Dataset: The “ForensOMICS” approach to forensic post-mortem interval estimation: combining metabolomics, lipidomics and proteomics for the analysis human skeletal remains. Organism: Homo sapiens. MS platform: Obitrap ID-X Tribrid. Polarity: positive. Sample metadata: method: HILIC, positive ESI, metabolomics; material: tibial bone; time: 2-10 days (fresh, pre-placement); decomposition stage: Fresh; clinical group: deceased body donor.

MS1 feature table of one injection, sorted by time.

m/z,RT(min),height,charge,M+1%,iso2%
134.117,6.65,1.5e5,-,-,-
189.123,6.65,1.3e5,-,-,-
254.053,6.65,7.2e4,-,-,-
198.087,6.66,1.1e5,-,-,-
142.050,6.66,9.1e4,-,-,-
114.055,6.66,8.3e4,-,-,-
314.182,6.67,3.8e5,-,-,-
261.155,6.67,3.0e5,-,-,-
171.076,6.67,1.6e5,-,-,-
140.081,6.67,9.0e4,-,-,-
126.055,6.70,3.9e5,-,-,-
521.772,6.70,1.9e5,-,-,-
469.800,6.70,1.6e5,-,-,-
454.787,6.70,6.6e4,-,-,-
139.097,6.72,1.0e5,-,-,-
428.214,6.73,1.7e5,1,25,-
302.182,6.73,1.2e5,-,-,-
127.098,6.74,1.9e5,-,-,-
118.097,6.74,1.8e5,-,-,-
457.240,6.74,6.3e4,-,-,-
344.145,6.74,5.9e4,-,-,-
245.160,6.75,9.4e4,-,-,-
343.161,6.75,8.9e4,-,-,-
126.066,6.78,1.8e5,-,-,-
398.203,6.78,1.4e5,-,-,-
179.117,6.78,1.3e5,-,-,-
173.459,6.78,1.2e5,-,-,-
144.102,6.78,1.1e5,-,-,-
420.185,6.78,1.0e5,-,-,-
201.159,6.78,9.5e4,-,-,-
443.261,6.78,7.6e4,-,-,-
594.324,6.78,6.5e4,1,61,-
160.108,6.79,2.3e5,-,-,-
571.248,6.79,1.2e5,1,42,-
112.087,6.79,8.8e4,-,-,-
734.311,6.79,7.2e4,-,-,-
515.210,6.82,3.7e5,1,24,-
151.086,6.82,3.1e5,-,-,-
538.286,6.82,2.0e5,-,-,-
513.269,6.82,9.3e4,-,-,-
537.192,6.82,8.9e4,-,-,-
269.113,6.82,8.6e4,-,-,-
475.218,6.82,6.5e4,-,-,-
272.123,6.82,6.1e4,-,-,-
173.462,6.83,1.9e5,-,-,-
126.091,6.85,7.9e4,-,-,-
172.133,6.86,1.0e5,-,-,-
143.118,6.86,6.9e4,-,-,-
399.235,6.86,6.5e4,-,-,-
214.155,6.87,2.5e5,1,15,-
412.219,6.87,1.3e5,-,-,-
258.192,6.89,6.7e4,-,-,-
313.150,6.90,7.2e4,-,-,-
469.240,6.90,6.5e4,-,-,-
613.330,6.90,6.3e4,-,-,-
492.816,6.91,3.4e5,1,23,-
416.285,6.91,1.0e5,-,-,-
451.789,6.91,1.0e5,-,-,-
651.483,6.91,7.2e4,-,-,-
301.888,6.91,7.1e4,-,-,-
412.783,6.91,6.6e4,-,-,-
213.134,6.91,6.5e4,-,-,-
358.208,6.91,5.9e4,-,-,-
184.985,6.92,3.1e5,-,-,-
139.987,6.92,2.0e5,-,-,-
489.806,6.92,1.7e5,-,-,-
427.814,6.92,1.5e5,-,-,-
306.891,6.92,1.4e5,-,-,-
186.980,6.92,1.2e5,-,-,-
140.995,6.92,1.1e5,-,-,-
428.798,6.92,8.6e4,-,-,-
496.814,6.92,7.3e4,-,-,-
132.102,6.92,7.2e4,-,-,-
308.887,6.92,6.1e4,-,-,-
157.108,6.93,2.0e5,-,-,-
188.128,6.95,8.2e4,-,-,-
288.166,6.96,2.8e5,1,12,-
399.198,6.96,1.5e5,-,-,-
444.256,6.96,1.4e5,-,-,-
382.172,6.96,7.9e4,-,-,-
258.929,6.96,7.8e4,-,-,-
140.959,6.96,7.7e4,-,-,-
286.175,6.96,7.3e4,-,-,-
363.166,6.96,6.5e4,-,-,-
226.118,6.96,6.2e4,-,-,-
203.102,6.97,1.9e5,-,-,-
327.166,6.97,8.3e4,-,-,-
698.382,6.97,7.2e4,-,-,-
483.256,6.98,9.7e4,-,-,-
223.093,6.98,7.0e4,-,-,-
570.711,6.99,3.2e5,-,-,-
470.811,6.99,2.5e5,-,-,-
410.788,6.99,2.0e5,-,-,-
472.797,6.99,1.5e5,-,-,-
587.738,6.99,1.2e5,-,-,-
262.164,6.99,1.0e5,-,-,-
687.638,6.99,8.7e4,-,-,-
568.715,6.99,7.5e4,-,-,-
513.820,6.99,6.5e4,-,-,-
145.954,6.99,6.0e4,-,-,-
373.219,7.00,7.1e4,-,-,-
190.143,7.03,3.1e5,1,11,-
132.113,7.03,2.5e5,-,-,-
525.266,7.03,9.9e4,-,-,-
454.229,7.03,7.7e4,-,-,-
214.129,7.03,7.5e4,-,-,-
146.117,7.04,4.0e5,-,-,-
328.232,7.04,1.5e5,-,-,-
372.259,7.04,1.5e5,-,-,-
284.206,7.04,1.3e5,-,-,-
312.155,7.04,1.2e5,-,-,-
460.311,7.04,1.0e5,-,-,-
528.405,7.04,9.6e4,-,-,-
622.103,7.04,8.8e4,-,-,-
524.373,7.04,8.4e4,-,-,-
495.256,7.04,7.6e4,-,-,-
173.462,7.04,6.9e4,-,-,-
112.087,7.04,6.8e4,-,-,-
669.754,7.04,6.8e4,-,-,-
673.496,7.04,6.6e4,2,47,-
761.548,7.04,6.3e4,-,-,-
610.321,7.04,6.1e4,-,-,-
506.392,7.04,6.0e4,-,-,-
144.076,7.05,1.5e5,-,-,-
275.171,7.09,7.3e4,-,-,-
171.124,7.11,9.3e4,-,-,-
226.154,7.13,3.3e5,1,8,-
127.086,7.13,1.4e5,-,-,-
138.055,7.13,1.2e5,-,-,-
329.229,7.13,9.4e4,-,-,-
134.117,7.14,2.4e5,-,-,-
217.154,7.14,1.3e5,-,-,-
173.461,7.14,1.2e5,-,-,-
554.058,7.14,1.0e5,-,-,-
190.049,7.14,9.6e4,-,-,-
258.144,7.14,8.7e4,-,-,-
440.213,7.14,8.4e4,-,-,-
655.413,7.14,7.1e4,-,-,-
156.113,7.14,6.0e4,-,-,-
659.314,7.17,1.2e5,1,36,-
302.207,7.17,5.9e4,-,-,-
369.177,7.18,1.1e5,-,-,-
383.192,7.18,7.9e4,-,-,-
573.298,7.19,8.4e4,-,-,-
515.293,7.19,6.1e4,-,-,-
173.139,7.20,3.8e5,1,6,-
327.166,7.20,7.2e4,-,-,-
425.214,7.22,1.7e5,1,17,-
196.144,7.22,1.5e5,-,-,-
183.112,7.22,8.0e4,-,-,-
470.235,7.22,7.3e4,-,-,-
173.461,7.25,1.3e5,-,-,-
484.262,7.25,6.5e4,-,-,-
453.209,7.27,6.8e4,-,-,-
713.313,7.28,4.1e5,1,52,11
346.183,7.28,1.4e5,-,-,-
181.025,7.28,1.3e5,-,-,-
143.959,7.28,1.3e5,-,-,-
141.983,7.28,6.7e4,-,-,-
270.108,7.29,1.7e5,-,-,-
277.121,7.29,8.9e4,-,-,-
702.504,7.29,8.7e4,-,-,-
626.397,7.29,8.3e4,-,-,-
217.129,7.29,8.1e4,-,-,-
287.134,7.29,7.7e4,-,-,-
124.087,7.29,7.7e4,-,-,-
312.155,7.29,7.5e4,-,-,-
309.116,7.29,7.4e4,-,-,-
614.451,7.29,6.9e4,-,-,-
680.488,7.29,6.8e4,-,-,-
724.516,7.29,6.7e4,-,-,-
636.465,7.29,6.3e4,-,-,-
697.439,7.29,6.0e4,-,-,-
658.980,7.29,5.9e4,-,-,-
116.081,7.30,3.9e5,-,-,-
330.165,7.30,1.8e5,1,15,-
270.192,7.33,6.3e4,-,-,-
496.251,7.34,9.8e4,-,-,-
595.309,7.34,7.1e4,-,-,-
572.232,7.35,1.4e5,1,31,-
424.219,7.35,9.4e4,-,-,-
285.155,7.35,6.9e4,-,-,-
313.150,7.36,1.1e5,-,-,-
141.077,7.37,3.4e5,-,-,-
306.891,7.37,2.3e5,-,-,-
173.103,7.37,1.1e5,-,-,-
308.887,7.37,1.0e5,-,-,-
199.144,7.38,1.3e5,-,-,-
441.209,7.38,1.1e5,-,-,-
187.107,7.38,8.7e4,-,-,-
258.144,7.38,6.7e4,-,-,-
129.102,7.40,3.7e5,-,-,-
115.086,7.40,2.1e5,-,-,-
366.202,7.40,9.6e4,-,-,-
443.225,7.40,9.3e4,-,-,-
146.117,7.40,8.4e4,-,-,-
173.461,7.41,1.5e5,-,-,-
570.287,7.41,6.9e4,-,-,-
607.094,7.41,6.0e4,-,-,-
695.509,7.41,6.0e4,-,-,-
